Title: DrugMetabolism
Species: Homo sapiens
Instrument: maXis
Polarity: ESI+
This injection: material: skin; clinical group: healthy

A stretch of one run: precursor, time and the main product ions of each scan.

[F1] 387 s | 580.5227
99.113 <0.197> 160.869 <0.147> 161.108 <0.193> 175.126 <0.615> 185.155 <0.170>
195.104 <0.183> 255.270 <0.417> 263.215 <0.147> 277.211 <0.220> 278.223 <0.248>
282.272 <0.266> 310.302 <0.225> 313.305 <0.615> 324.296 <0.156> 371.343 <0.161>
395.371 <0.147> 471.339 <0.151> 478.294 <0.165> 499.412 <0.147> 544.506 <0.257>
563.443 <0.271> 563.489 <1.000> 564.486 <0.206> 577.396 <0.174> 578.451 <0.216>
578.492 <0.183> 578.661 <0.188> 580.517 <0.408>

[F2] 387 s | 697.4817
81.024 <0.180> 108.082 <0.075> 117.088 <0.234> 133.081 <0.081> 159.144 <0.105>
175.131 <0.167> 177.109 <0.176> 186.122 <0.101> 197.118 <0.075> 199.130 <0.079>
215.147 <0.148> 227.125 <0.086> 263.234 <0.081> 281.248 <0.200> 305.875 <0.090>
389.266 <0.084> 400.268 <0.073> 438.293 <0.073> 447.294 <0.144> 458.302 <0.075>
564.379 <0.079> 611.427 <0.101> 694.496 <0.363> 694.590 <0.141> 694.998 <0.195>
695.493 <0.229> 695.543 <0.352> 697.481 <1.000>

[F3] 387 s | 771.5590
115.071 <0.037> 117.086 <0.042> 159.136 <0.030> 166.125 <0.034> 175.128 <0.049>
177.110 <0.017> 178.127 <0.018> 215.150 <0.018> 217.094 <0.016> 224.172 <0.018>
233.176 <0.045> 234.842 <0.018> 244.173 <0.018> 255.156 <0.016> 294.201 <0.016>
331.230 <0.017> 337.229 <0.020> 395.274 <0.018> 401.212 <0.021> 505.328 <0.020>
622.433 <0.016> 679.447 <0.024> 767.585 <0.022> 768.525 <0.027> 768.583 <0.024>
769.537 <0.048> 769.594 <0.047> 771.559 <1.000>

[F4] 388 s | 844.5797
117.088 <0.077> 157.120 <0.062> 159.136 <0.046> 175.131 <0.092> 186.120 <0.070>
217.175 <0.038> 318.194 <0.028> 403.228 <0.033> 406.311 <0.040> 442.096 <0.028>
499.289 <0.033> 548.858 <0.042> 589.862 <0.029> 622.427 <0.030> 679.449 <0.033>
790.198 <0.037> 795.543 <0.043> 808.507 <0.030> 841.082 <0.032> 841.619 <0.060>
841.720 <0.030> 841.912 <0.109> 842.093 <0.100> 842.244 <0.058> 842.553 <0.059>
842.614 <0.143> 842.797 <0.050> 844.582 <1.000>

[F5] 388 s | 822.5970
87.036 <0.157> 99.072 <0.187> 101.091 <0.163> 108.080 <0.378> 115.070 <0.157>
117.087 <0.841> 137.105 <0.227> 157.118 <0.241> 159.133 <0.300> 166.125 <0.244>
175.128 <1.000> 176.136 <0.190> 195.145 <0.202> 204.152 <0.590> 231.158 <0.206>
233.172 <0.803> 234.181 <0.179> 262.199 <0.430> 271.199 <0.144> 291.218 <0.618>
309.230 <0.135> 320.243 <0.157> 320.738 <0.163> 349.255 <0.192> 367.275 <0.117>
407.292 <0.216> 764.186 <0.125> 821.071 <0.189>

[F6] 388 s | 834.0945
101.093 <0.200> 117.086 <0.633> 157.119 <0.269> 175.130 <0.788> 186.119 <0.567>
214.136 <0.233> 215.142 <0.421> 233.176 <0.463> 243.156 <0.200> 244.164 <0.457>
255.156 <0.290> 273.186 <0.573> 302.206 <0.463> 331.231 <0.334> 389.249 <0.469>
447.293 <0.657> 505.336 <0.552> 563.390 <0.316> 619.406 <0.278> 621.412 <0.281>
622.429 <0.209> 679.466 <0.504> 681.466 <0.218> 735.458 <0.209> 737.495 <0.421>
793.533 <0.212> 795.563 <0.457> 831.614 <1.000>

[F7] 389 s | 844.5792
101.090 <0.051> 103.072 <0.020> 108.079 <0.021> 118.090 <0.040> 157.119 <0.038>
175.129 <0.049> 186.119 <0.042> 201.014 <0.019> 207.146 <0.032> 231.104 <0.020>
233.178 <0.041> 236.177 <0.032> 258.163 <0.031> 313.201 <0.021> 418.297 <0.019>
447.299 <0.032> 505.336 <0.028> 782.957 <0.024> 795.532 <0.023> 836.541 <0.021>
840.658 <0.027> 841.578 <0.046> 841.632 <0.053> 841.665 <0.047> 842.112 <0.056>
842.587 <0.074> 842.664 <0.037> 844.581 <1.000>

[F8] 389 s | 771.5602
81.023 <0.018> 87.032 <0.023> 101.090 <0.019> 117.087 <0.050> 137.104 <0.031>
175.132 <0.049> 186.125 <0.038> 195.145 <0.022> 215.157 <0.036> 224.169 <0.020>
233.174 <0.045> 244.163 <0.028> 264.179 <0.021> 269.248 <0.030> 291.217 <0.027>
307.261 <0.021> 401.234 <0.018> 505.336 <0.031> 509.443 <0.028> 609.383 <0.019>
680.461 <0.023> 737.498 <0.021> 768.511 <0.021> 768.598 <0.031> 769.480 <0.018>
769.554 <0.044> 769.631 <0.062> 771.558 <1.000>

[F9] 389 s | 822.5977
87.037 <0.088> 99.075 <0.121> 101.091 <0.096> 108.080 <0.338> 115.071 <0.229>
117.086 <0.661> 137.105 <0.307> 157.121 <0.273> 159.135 <0.095> 166.123 <0.187>
175.130 <0.506> 176.135 <0.088> 195.146 <0.114> 204.151 <0.277> 231.160 <0.098>
233.174 <1.000> 234.177 <0.201> 262.196 <0.465> 291.218 <0.338> 320.235 <0.213>
349.260 <0.281> 367.265 <0.080> 407.293 <0.087> 425.313 <0.170> 483.357 <0.119>
541.390 <0.090> 818.581 <0.079> 820.563 <0.077>

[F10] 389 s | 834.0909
99.075 <0.516> 101.091 <0.523> 115.071 <0.311> 117.086 <0.500> 157.118 <0.274>
159.138 <0.373> 175.132 <0.686> 186.120 <0.548> 215.142 <0.708> 233.176 <0.400>
244.168 <1.000> 273.184 <0.558> 302.207 <0.603> 302.702 <0.257> 322.226 <0.201>
331.227 <0.292> 447.299 <0.419> 505.339 <0.203> 563.376 <0.353> 621.412 <0.485>
677.439 <0.195> 679.463 <0.342> 737.502 <0.241> 795.530 <0.264> 830.062 <0.428>
830.564 <0.319> 831.063 <0.199> 831.613 <0.481>

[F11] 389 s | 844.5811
99.077 <0.034> 117.088 <0.033> 157.101 <0.019> 175.133 <0.033> 185.121 <0.016>
217.176 <0.022> 243.152 <0.016> 273.186 <0.024> 291.217 <0.025> 295.263 <0.017>
331.205 <0.015> 359.747 <0.017> 360.244 <0.017> 389.255 <0.023> 447.308 <0.024>
505.326 <0.026> 563.370 <0.019> 564.390 <0.018> 621.427 <0.032> 679.464 <0.022>
795.553 <0.021> 840.654 <0.028> 841.558 <0.022> 841.634 <0.035> 841.924 <0.022>
842.101 <0.078> 842.615 <0.076> 844.582 <1.000>

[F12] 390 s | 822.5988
99.075 <0.231> 101.092 <0.262> 108.082 <0.309> 115.071 <0.333> 117.086 <0.827>
137.103 <0.343> 157.118 <0.413> 159.137 <0.226> 166.125 <0.408> 175.130 <0.928>
176.136 <0.103> 195.147 <0.447> 204.150 <0.214> 215.159 <0.142> 233.174 <1.000>
234.178 <0.128> 262.193 <0.433> 291.215 <0.492> 291.718 <0.137> 309.230 <0.114>
320.233 <0.217> 349.261 <0.183> 367.266 <0.100> 368.274 <0.105> 407.299 <0.103>
483.355 <0.199> 657.475 <0.117> 820.594 <0.111>

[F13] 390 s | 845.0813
115.072 <0.025> 117.085 <0.024> 159.131 <0.025> 160.137 <0.016> 175.129 <0.030>
179.130 <0.016> 186.125 <0.030> 215.145 <0.040> 244.162 <0.035> 273.194 <0.028>
302.209 <0.018> 307.266 <0.024> 365.135 <0.022> 447.289 <0.019> 499.342 <0.020>
505.346 <0.027> 563.366 <0.019> 621.408 <0.026> 679.460 <0.022> 795.546 <0.024>
841.577 <0.049> 842.102 <0.105> 842.525 <0.024> 842.614 <0.107> 843.070 <0.023>
843.308 <0.017> 843.575 <0.201> 845.082 <1.000>

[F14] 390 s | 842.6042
87.039 <0.231> 117.086 <0.713> 157.119 <0.243> 159.136 <0.438> 175.130 <0.251>
186.123 <0.315> 207.148 <0.227> 233.171 <0.219> 273.180 <0.346> 365.135 <0.319>
389.251 <0.299> 390.260 <0.243> 397.242 <0.203> 447.290 <0.566> 448.286 <0.263>
499.341 <0.259> 505.325 <0.303> 506.337 <0.267> 525.365 <0.219> 563.373 <0.291>
621.424 <0.454> 679.467 <0.323> 680.459 <0.247> 737.500 <0.275> 839.660 <0.562>
840.593 <0.303> 840.630 <0.299> 842.598 <1.000>

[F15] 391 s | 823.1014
87.037 <0.196> 99.074 <0.297> 101.090 <0.269> 108.080 <0.322> 115.072 <0.286>
117.087 <0.685> 137.104 <0.358> 157.120 <0.282> 159.133 <0.149> 166.126 <0.174>
175.130 <1.000> 176.134 <0.104> 195.145 <0.259> 204.152 <0.465> 224.169 <0.146>
231.157 <0.129> 233.173 <0.888> 262.194 <0.403> 291.215 <0.651> 309.224 <0.107>
320.238 <0.174> 349.258 <0.122> 378.779 <0.107> 407.303 <0.096> 425.311 <0.159>
465.346 <0.096> 483.354 <0.110> 541.390 <0.138>

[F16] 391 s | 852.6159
101.090 <0.125> 108.084 <0.200> 115.071 <0.190> 117.087 <0.331> 155.103 <0.088>
166.124 <0.269> 175.130 <1.000> 195.146 <0.175> 200.133 <0.090> 204.154 <0.165>
233.176 <0.769> 262.191 <0.340> 263.199 <0.094> 273.204 <0.115> 291.220 <0.123>
291.711 <0.096> 294.220 <0.104> 307.263 <0.221> 308.264 <0.083> 309.228 <0.106>
320.743 <0.169> 347.244 <0.083> 349.261 <0.248> 378.274 <0.092> 387.271 <0.090>
425.314 <0.202> 849.604 <0.131> 850.682 <0.135>

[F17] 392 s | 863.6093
101.092 <0.379> 117.086 <0.650> 157.104 <0.379> 157.119 <0.387> 159.133 <0.303>
175.129 <0.647> 186.121 <0.697> 214.137 <0.295> 215.142 <0.384> 233.177 <0.579>
244.163 <0.874> 273.186 <0.505> 302.210 <1.000> 331.232 <0.650> 331.727 <0.321>
360.249 <0.968> 389.261 <0.616> 418.791 <0.266> 447.296 <0.292> 505.349 <0.568>
563.378 <0.650> 619.406 <0.260> 621.421 <0.474> 679.458 <0.329> 737.507 <0.445>
833.595 <0.571> 834.087 <0.555> 834.614 <0.276>

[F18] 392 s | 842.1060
78.923 <0.148> 101.091 <0.159> 117.087 <0.382> 157.115 <0.269> 175.130 <0.357>
186.117 <0.261> 195.140 <0.198> 217.179 <0.343> 262.706 <0.159> 273.186 <0.417>
295.264 <0.166> 299.732 <0.163> 445.276 <0.180> 447.291 <0.322> 505.340 <0.343>
545.363 <0.156> 563.383 <0.265> 679.456 <0.491> 737.498 <0.329> 738.504 <0.187>
795.549 <0.170> 833.612 <0.180> 838.591 <0.159> 838.874 <0.173> 839.652 <1.000>
839.727 <0.198> 840.277 <0.163> 842.106 <0.788>

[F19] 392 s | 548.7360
87.041 <0.207> 91.048 <0.173> 99.077 <0.224> 101.092 <0.173> 108.081 <0.575>
115.065 <0.151> 117.086 <1.000> 123.112 <0.207> 125.077 <0.207> 133.083 <0.156>
137.103 <0.240> 143.146 <0.218> 157.121 <0.296> 171.126 <0.262> 175.134 <0.793>
195.161 <0.190> 211.152 <0.162> 233.172 <0.643> 234.175 <0.285> 269.248 <0.173>
280.262 <0.235> 295.271 <0.190> 298.343 <0.201> 317.184 <0.190> 367.268 <0.179>
470.266 <0.162> 493.994 <0.162> 546.411 <0.262>

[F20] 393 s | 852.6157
87.037 <0.188> 99.076 <0.197> 101.092 <0.845> 108.079 <0.664> 115.069 <0.388>
117.085 <0.583> 137.103 <0.291> 157.121 <0.204> 159.135 <0.197> 166.124 <0.363>
175.130 <1.000> 204.151 <0.343> 231.153 <0.230> 233.173 <0.932> 251.182 <0.220>
253.189 <0.178> 262.194 <0.641> 262.225 <0.191> 271.195 <0.340> 291.215 <0.961>
307.261 <0.275> 308.267 <0.204> 320.734 <0.184> 349.752 <0.210> 407.303 <0.346>
445.315 <0.197> 484.353 <0.240> 823.109 <0.197>

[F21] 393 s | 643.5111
80.941 <0.024> 120.089 <0.024> 151.090 <0.021> 157.118 <0.024> 159.139 <0.070>
161.111 <0.023> 175.097 <0.040> 177.112 <0.023> 179.002 <0.020> 211.146 <0.020>
233.173 <0.030> 235.084 <0.020> 283.266 <0.021> 295.190 <0.031> 335.193 <0.023>
391.311 <0.025> 393.302 <0.026> 411.367 <0.030> 450.790 <0.023> 568.502 <0.025>
608.498 <0.032> 619.201 <0.023> 627.860 <0.021> 640.439 <0.023> 641.088 <0.024>
641.146 <0.027> 641.494 <0.226> 643.514 <1.000>

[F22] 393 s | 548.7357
87.030 <0.160> 108.081 <0.611> 109.083 <0.102> 115.073 <0.367> 117.086 <1.000>
122.093 <0.078> 137.104 <0.229> 157.112 <0.078> 158.124 <0.078> 166.126 <0.160>
175.129 <0.473> 193.159 <0.090> 234.181 <0.178> 237.210 <0.078> 250.257 <0.093>
261.149 <0.241> 262.253 <0.169> 291.211 <0.130> 296.260 <0.084> 303.122 <0.105>
305.157 <0.123> 309.225 <0.130> 337.098 <0.126> 367.274 <0.139> 377.193 <0.087>
493.997 <0.120> 504.984 <0.084> 546.434 <0.084>

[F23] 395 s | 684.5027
99.074 <0.193> 108.080 <0.330> 115.072 <0.268> 117.085 <0.520> 118.090 <0.150>
137.102 <0.343> 157.119 <0.595> 159.140 <0.137> 166.127 <0.259> 168.102 <0.115>
175.131 <1.000> 176.134 <0.159> 197.206 <0.128> 204.153 <0.125> 215.164 <0.190>
224.170 <0.125> 233.172 <0.723> 262.188 <0.137> 291.217 <0.277> 307.260 <0.112>
367.269 <0.240> 371.350 <0.184> 425.316 <0.174> 621.531 <0.168> 622.534 <0.299>
643.600 <0.146> 664.623 <0.162> 681.401 <0.122>

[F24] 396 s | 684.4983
87.038 <0.151> 99.073 <0.204> 115.070 <0.280> 117.087 <0.824> 127.146 <0.102>
157.124 <0.144> 166.125 <0.350> 175.131 <1.000> 176.134 <0.100> 195.147 <0.278>
199.123 <0.106> 204.153 <0.193> 233.175 <0.463> 255.265 <0.130> 262.193 <0.125>
267.161 <0.091> 291.211 <0.268> 307.270 <0.189> 308.268 <0.110> 309.221 <0.096>
313.305 <0.104> 337.100 <0.168> 367.136 <0.110> 373.101 <0.098> 411.351 <0.091>
621.526 <0.257> 622.531 <0.202> 681.555 <0.134>

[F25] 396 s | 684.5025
87.040 <0.141> 99.072 <0.146> 101.089 <0.114> 108.080 <0.499> 115.073 <0.204>
117.087 <1.000> 137.104 <0.174> 141.167 <0.092> 157.121 <0.181> 159.135 <0.143>
166.123 <0.302> 175.108 <0.105> 175.131 <0.946> 176.135 <0.123> 195.145 <0.143>
197.221 <0.107> 233.177 <0.421> 234.181 <0.143> 252.194 <0.096> 308.267 <0.110>
313.306 <0.096> 349.260 <0.109> 425.318 <0.175> 484.356 <0.092> 541.402 <0.087>
621.525 <0.134> 681.568 <0.143> 682.551 <0.090>

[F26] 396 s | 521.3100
250.256 <0.063> 441.356 <1.000> 442.361 <0.323> 519.370 <0.050>

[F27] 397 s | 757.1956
81.025 <0.074> 89.052 <0.090> 99.073 <0.077> 101.090 <0.123> 103.071 <0.079>
115.071 <0.090> 117.087 <0.323> 157.120 <0.117> 175.130 <0.302> 186.122 <0.149>
207.142 <0.085> 215.144 <0.079> 217.175 <0.115> 233.167 <0.170> 267.173 <0.090>
305.878 <0.128> 337.110 <0.073> 350.214 <0.079> 447.291 <0.079> 467.810 <0.073>
496.828 <0.117> 525.851 <0.077> 554.879 <0.094> 563.377 <0.097> 737.502 <0.130>
753.617 <0.083> 754.531 <0.236> 755.530 <1.000>

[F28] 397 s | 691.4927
81.025 <0.330> 87.037 <0.327> 99.076 <0.301> 108.079 <0.324> 117.085 <1.000>
137.103 <0.721> 157.104 <0.212> 159.140 <0.215> 175.131 <1.000> 177.116 <0.391>
195.150 <0.452> 204.153 <0.202> 215.150 <0.330> 217.172 <0.218> 224.167 <0.301>
233.172 <0.558> 234.180 <0.173> 253.846 <0.346> 259.846 <0.221> 291.223 <0.205>
302.207 <0.378> 337.237 <0.244> 369.255 <0.244> 389.251 <0.221> 447.299 <0.414>
505.337 <0.362> 621.413 <0.442> 665.252 <0.186>

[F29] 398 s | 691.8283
81.024 <0.270> 87.038 <0.457> 99.073 <0.232> 101.091 <0.357> 108.080 <0.694>
115.071 <0.244> 117.087 <0.762> 137.101 <0.572> 157.115 <0.357> 166.127 <0.669>
175.127 <0.897> 186.126 <0.296> 195.145 <0.624> 195.803 <0.228> 215.149 <1.000>
233.172 <0.566> 244.165 <0.434> 253.844 <0.412> 254.186 <0.241> 273.188 <0.708>
291.214 <0.241> 302.203 <0.322> 317.890 <0.293> 389.254 <0.383> 447.297 <0.553>
563.380 <0.379> 679.458 <0.354> 689.522 <0.254>

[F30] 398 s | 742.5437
87.039 <0.202> 88.044 <0.092> 99.077 <0.356> 101.092 <0.245> 108.081 <0.328>
115.072 <0.210> 115.962 <0.096> 117.086 <1.000> 137.104 <0.397> 157.119 <0.515>
159.136 <0.254> 166.125 <0.458> 173.114 <0.272> 175.131 <0.971> 176.135 <0.339>
204.151 <0.210> 224.166 <0.139> 233.173 <0.904> 262.202 <0.102> 291.216 <0.279>
320.245 <0.087> 367.271 <0.137> 425.312 <0.087> 465.340 <0.125> 541.396 <0.129>
657.476 <0.110> 739.560 <0.210> 739.606 <0.239>

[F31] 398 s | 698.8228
117.085 <0.770> 175.132 <1.000> 186.123 <0.249> 215.145 <0.282> 217.181 <0.225>
233.179 <0.244> 244.163 <0.380> 247.829 <0.465> 248.162 <0.530> 302.210 <0.258>
371.241 <0.282> 389.253 <0.244> 400.260 <0.216> 409.273 <0.272> 438.271 <0.319>
438.795 <0.423> 466.311 <0.230> 467.305 <0.394> 467.797 <0.333> 496.324 <0.432>
525.851 <0.380> 554.374 <0.258> 694.995 <0.253> 695.466 <0.301> 695.548 <0.784>
696.127 <0.249> 696.573 <0.394> 697.160 <0.221>

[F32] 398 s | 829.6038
81.026 <0.074> 108.080 <0.047> 115.069 <0.041> 117.087 <0.131> 133.080 <0.047>
159.139 <0.059> 175.128 <0.047> 185.115 <0.040> 186.131 <0.043> 204.158 <0.032>
233.170 <0.104> 244.166 <0.037> 265.183 <0.047> 273.186 <0.042> 292.222 <0.037>
294.212 <0.034> 295.266 <0.068> 411.361 <0.031> 637.086 <0.035> 650.566 <0.041>
655.483 <0.036> 668.580 <0.108> 669.581 <0.034> 795.533 <0.037> 825.533 <0.047>
825.573 <0.042> 827.571 <0.046> 829.600 <1.000>

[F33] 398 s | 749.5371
99.076 <0.280> 101.090 <0.205> 108.080 <0.491> 115.070 <0.343> 117.085 <1.000>
137.103 <0.598> 157.119 <0.380> 159.134 <0.195> 166.126 <0.389> 175.128 <0.866>
176.138 <0.164> 186.121 <0.336> 195.146 <0.661> 195.800 <0.268> 206.141 <0.243>
215.150 <0.330> 224.172 <0.298> 233.173 <0.446> 235.152 <0.193> 262.189 <0.148>
273.187 <0.218> 291.215 <0.170> 389.248 <0.152> 447.294 <0.348> 621.419 <0.202>
737.484 <0.166> 747.548 <0.143> 747.569 <0.155>

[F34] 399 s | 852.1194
87.038 <0.156> 99.074 <0.171> 101.091 <0.354> 108.080 <0.341> 115.070 <0.482>
117.087 <0.842> 137.104 <0.260> 157.119 <0.365> 159.135 <0.356> 166.124 <0.168>
167.127 <0.181> 175.131 <1.000> 204.155 <0.428> 233.173 <0.987> 262.195 <0.894>
291.217 <0.335> 294.210 <0.122> 320.207 <0.115> 320.242 <0.220> 349.258 <0.218>
407.297 <0.151> 436.325 <0.211> 445.325 <0.115> 597.430 <0.119> 773.573 <0.173>
795.534 <0.134> 848.638 <0.243> 849.592 <0.181>

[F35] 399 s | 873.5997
89.053 <0.034> 101.090 <0.073> 117.084 <0.081> 159.136 <0.048> 175.130 <0.058>
186.119 <0.060> 217.181 <0.064> 233.167 <0.052> 302.207 <0.033> 312.242 <0.026>
320.235 <0.028> 331.232 <0.043> 340.175 <0.036> 381.114 <0.025> 389.252 <0.044>
545.439 <0.027> 557.403 <0.030> 563.378 <0.030> 737.516 <0.035> 796.531 <0.032>
809.651 <0.027> 822.574 <0.028> 869.683 <0.037> 870.626 <0.028> 870.778 <0.029>
871.117 <0.122> 871.624 <0.102> 873.602 <1.000>

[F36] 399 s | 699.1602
89.056 <0.267> 117.086 <0.426> 159.136 <0.426> 175.129 <0.862> 186.121 <1.000>
215.143 <0.277> 232.109 <0.243> 233.175 <0.436> 305.865 <0.292> 344.897 <0.297>
363.917 <0.272> 380.238 <0.302> 380.740 <0.376> 409.773 <0.302> 438.282 <0.416>
447.297 <0.411> 467.307 <0.451> 467.818 <0.248> 496.319 <0.485> 496.834 <0.371>
505.335 <0.238> 612.413 <0.317> 621.425 <0.243> 679.448 <0.262> 695.533 <0.376>
696.549 <0.312> 697.445 <0.332> 697.562 <0.312>

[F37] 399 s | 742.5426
87.036 <0.128> 99.073 <0.118> 101.090 <0.242> 108.080 <0.378> 115.070 <0.194>
117.087 <1.000> 137.105 <0.212> 157.120 <0.146> 159.135 <0.200> 166.128 <0.167>
175.130 <0.633> 176.137 <0.105> 195.148 <0.103> 204.159 <0.126> 207.144 <0.072>
215.164 <0.074> 217.180 <0.102> 233.174 <0.394> 234.180 <0.074> 262.193 <0.064>
273.206 <0.087> 291.215 <0.239> 349.255 <0.110> 427.314 <0.065> 541.387 <0.094>
599.439 <0.061> 739.604 <0.175> 740.601 <0.103>

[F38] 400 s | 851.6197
87.039 <0.261> 99.074 <0.313> 101.091 <0.211> 108.082 <0.326> 115.071 <0.424>
116.077 <0.143> 117.087 <0.770> 137.105 <0.465> 157.121 <0.262> 159.135 <0.283>
166.125 <0.509> 175.130 <0.903> 176.132 <0.144> 195.147 <0.380> 204.152 <0.344>
224.170 <0.169> 233.173 <1.000> 234.170 <0.119> 262.193 <0.448> 291.215 <0.436>
309.229 <0.155> 320.237 <0.232> 320.748 <0.123> 349.264 <0.190> 367.272 <0.130>
378.276 <0.114> 407.300 <0.201> 657.484 <0.184>

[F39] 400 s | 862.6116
99.077 <0.208> 101.091 <0.382> 115.071 <0.171> 117.086 <0.560> 157.120 <0.258>
159.134 <0.412> 175.131 <0.377> 185.112 <0.174> 186.121 <0.421> 215.143 <0.293>
233.174 <0.401> 244.165 <0.451> 273.188 <1.000> 302.204 <0.349> 331.227 <0.210>
389.247 <0.208> 418.295 <0.189> 447.295 <0.479> 505.336 <0.304> 563.377 <0.447>
621.422 <0.221> 679.459 <0.213> 737.496 <0.282> 738.500 <0.180> 795.541 <0.295>
858.580 <0.438> 859.087 <0.425> 859.576 <0.254>

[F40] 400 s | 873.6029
81.025 <0.028> 137.101 <0.015> 157.102 <0.020> 159.130 <0.019> 215.149 <0.025>
217.182 <0.026> 227.206 <0.021> 235.159 <0.020> 273.187 <0.020> 284.270 <0.016>
302.201 <0.025> 389.246 <0.016> 429.277 <0.016> 447.300 <0.023> 503.325 <0.016>
505.334 <0.016> 561.346 <0.016> 679.468 <0.034> 737.500 <0.031> 795.536 <0.027>
869.659 <0.022> 869.811 <0.016> 870.116 <0.024> 870.622 <0.042> 870.695 <0.020>
871.112 <0.083> 871.624 <0.062> 873.603 <1.000>

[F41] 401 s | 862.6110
99.077 <0.249> 117.087 <0.689> 157.116 <0.294> 175.131 <1.000> 186.123 <0.659>
206.142 <0.235> 215.141 <0.410> 233.173 <0.732> 244.168 <0.571> 272.174 <0.263>
273.187 <0.974> 302.212 <0.476> 331.222 <0.251> 331.729 <0.313> 360.248 <0.322>
389.253 <0.505> 447.295 <0.367> 505.339 <0.455> 506.341 <0.254> 563.380 <0.514>
621.423 <0.275> 679.466 <0.393> 680.474 <0.311> 737.513 <0.242> 795.538 <0.363>
858.575 <0.434> 859.081 <0.915> 859.585 <0.730>

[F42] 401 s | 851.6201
87.039 <0.213> 99.076 <0.187> 101.091 <0.258> 108.081 <0.274> 115.071 <0.295>
117.086 <0.639> 137.104 <0.418> 157.117 <0.181> 159.134 <0.196> 166.124 <0.183>
175.130 <0.798> 176.135 <0.167> 195.146 <0.123> 204.152 <0.409> 207.143 <0.100>
231.159 <0.119> 233.174 <1.000> 262.193 <0.333> 273.205 <0.108> 291.215 <0.270>
291.713 <0.125> 320.236 <0.225> 349.260 <0.297> 367.263 <0.134> 425.307 <0.155>
445.336 <0.126> 483.355 <0.094> 541.385 <0.145>

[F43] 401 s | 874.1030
99.074 <0.023> 117.087 <0.033> 133.083 <0.014> 157.100 <0.052> 157.119 <0.027>
159.137 <0.017> 175.130 <0.021> 186.127 <0.018> 206.138 <0.020> 217.182 <0.024>
244.166 <0.028> 273.186 <0.018> 302.210 <0.027> 389.250 <0.025> 505.331 <0.031>
563.385 <0.023> 621.407 <0.014> 679.459 <0.034> 737.503 <0.017> 795.549 <0.017>
853.574 <0.020> 863.111 <0.015> 870.646 <0.017> 871.123 <0.115> 871.627 <0.122>
872.127 <0.101> 872.596 <0.110> 874.104 <1.000>

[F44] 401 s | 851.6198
87.038 <0.204> 99.075 <0.268> 101.091 <0.375> 108.082 <0.473> 115.070 <0.270>
117.087 <0.652> 137.103 <0.255> 157.120 <0.253> 159.137 <0.219> 166.126 <0.313>
175.131 <0.818> 176.131 <0.124> 195.147 <0.266> 204.152 <0.525> 224.168 <0.121>
233.174 <1.000> 262.194 <0.494> 291.215 <0.469> 291.716 <0.144> 292.223 <0.099>
309.230 <0.102> 320.241 <0.235> 349.259 <0.201> 358.261 <0.104> 367.269 <0.120>
483.358 <0.140> 541.400 <0.119> 599.428 <0.118>

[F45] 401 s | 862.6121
99.076 <0.506> 101.091 <0.620> 115.068 <0.406> 117.087 <0.623> 157.120 <0.678>
175.131 <0.672> 186.123 <0.479> 215.144 <0.743> 233.173 <0.567> 244.163 <0.430>
273.188 <0.833> 302.210 <0.883> 360.749 <0.351> 389.262 <0.433> 447.292 <0.646>
503.324 <0.412> 505.335 <1.000> 561.364 <0.371> 563.376 <0.600> 564.379 <0.500>
621.414 <0.757> 679.460 <0.778> 737.500 <0.474> 795.542 <0.643> 853.590 <0.438>
858.578 <0.582> 859.079 <0.982> 859.585 <0.550>

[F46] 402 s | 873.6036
101.088 <0.026> 117.088 <0.018> 159.137 <0.023> 175.128 <0.012> 187.125 <0.013>
206.138 <0.018> 231.164 <0.013> 273.191 <0.026> 302.213 <0.014> 331.223 <0.016>
389.254 <0.012> 447.297 <0.013> 505.335 <0.019> 506.348 <0.011> 563.404 <0.014>
672.538 <0.012> 679.468 <0.020> 737.501 <0.025> 795.549 <0.023> 853.575 <0.012>
863.612 <0.011> 868.154 <0.013> 870.618 <0.012> 871.129 <0.085> 871.624 <0.095>
871.732 <0.013> 872.027 <0.011> 873.603 <1.000>

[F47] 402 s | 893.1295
99.075 <0.277> 101.091 <0.237> 117.086 <0.538> 175.131 <0.850> 177.115 <0.235>
186.121 <0.532> 215.144 <0.645> 233.175 <0.525> 235.159 <0.250> 244.166 <0.906>
270.703 <0.266> 273.188 <1.000> 302.208 <0.708> 331.224 <0.379> 360.249 <0.597>
389.264 <0.486> 418.291 <0.444> 447.301 <0.551> 476.325 <0.312> 505.338 <0.708>
563.381 <0.357> 621.419 <0.327> 679.449 <0.414> 862.606 <0.270> 863.111 <0.466>
863.610 <0.342> 889.652 <0.323> 890.655 <0.253>

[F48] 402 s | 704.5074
99.073 <0.193> 101.090 <0.245> 108.080 <0.267> 117.087 <1.000> 137.102 <0.390>
157.121 <0.475> 160.135 <0.150> 166.129 <0.156> 175.127 <0.497> 204.091 <0.126>
221.138 <0.141> 224.163 <0.156> 233.176 <0.558> 262.191 <0.245> 283.264 <0.166>
313.194 <0.123> 329.205 <0.126> 365.135 <0.681> 383.266 <0.132> 438.307 <0.141>
444.265 <0.150> 525.346 <0.147> 679.122 <0.138> 701.490 <0.230> 701.548 <0.537>
701.810 <0.138> 702.491 <0.203> 702.557 <0.365>

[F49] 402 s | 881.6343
99.076 <0.260> 101.091 <0.437> 117.086 <0.583> 137.100 <0.332> 157.109 <0.294>
175.128 <1.000> 217.105 <0.152> 217.181 <0.174> 233.172 <0.775> 251.184 <0.203>
262.193 <0.203> 271.195 <0.161> 282.203 <0.215> 291.213 <0.288> 300.219 <0.139>
320.232 <0.152> 321.249 <0.231> 349.257 <0.199> 368.272 <0.133> 378.291 <0.139>
387.281 <0.149> 407.285 <0.199> 445.329 <0.152> 446.334 <0.174> 543.367 <0.133>
737.491 <0.149> 823.881 <0.184> 879.585 <0.139>

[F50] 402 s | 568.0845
79.057 <0.045> 87.040 <0.126> 99.076 <0.126> 108.080 <0.308> 115.070 <0.105>
117.086 <0.471> 118.093 <0.046> 137.101 <0.164> 157.121 <0.067> 166.124 <0.221>
175.132 <0.277> 204.151 <0.085> 233.173 <0.287> 262.195 <0.077> 283.287 <0.040>
291.210 <0.067> 328.178 <0.040> 367.272 <0.052> 411.362 <0.682> 412.360 <0.150>
485.381 <1.000> 486.388 <0.220> 487.387 <0.085> 565.437 <0.046> 565.567 <0.096>

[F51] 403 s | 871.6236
117.086 <0.218> 157.121 <0.135> 175.128 <0.192> 186.122 <0.174> 195.092 <0.114>
233.175 <0.135> 244.167 <0.278> 302.209 <0.104> 310.197 <0.099> 360.752 <0.094>
366.132 <0.088> 447.290 <0.112> 522.477 <0.094> 563.369 <0.161> 564.380 <0.122>
621.422 <0.371> 679.453 <0.236> 737.569 <0.138> 754.550 <0.096> 786.184 <0.104>
800.645 <0.099> 860.529 <0.096> 863.612 <0.226> 869.142 <0.117> 869.648 <0.177>
869.766 <0.101> 870.084 <0.135> 871.620 <1.000>
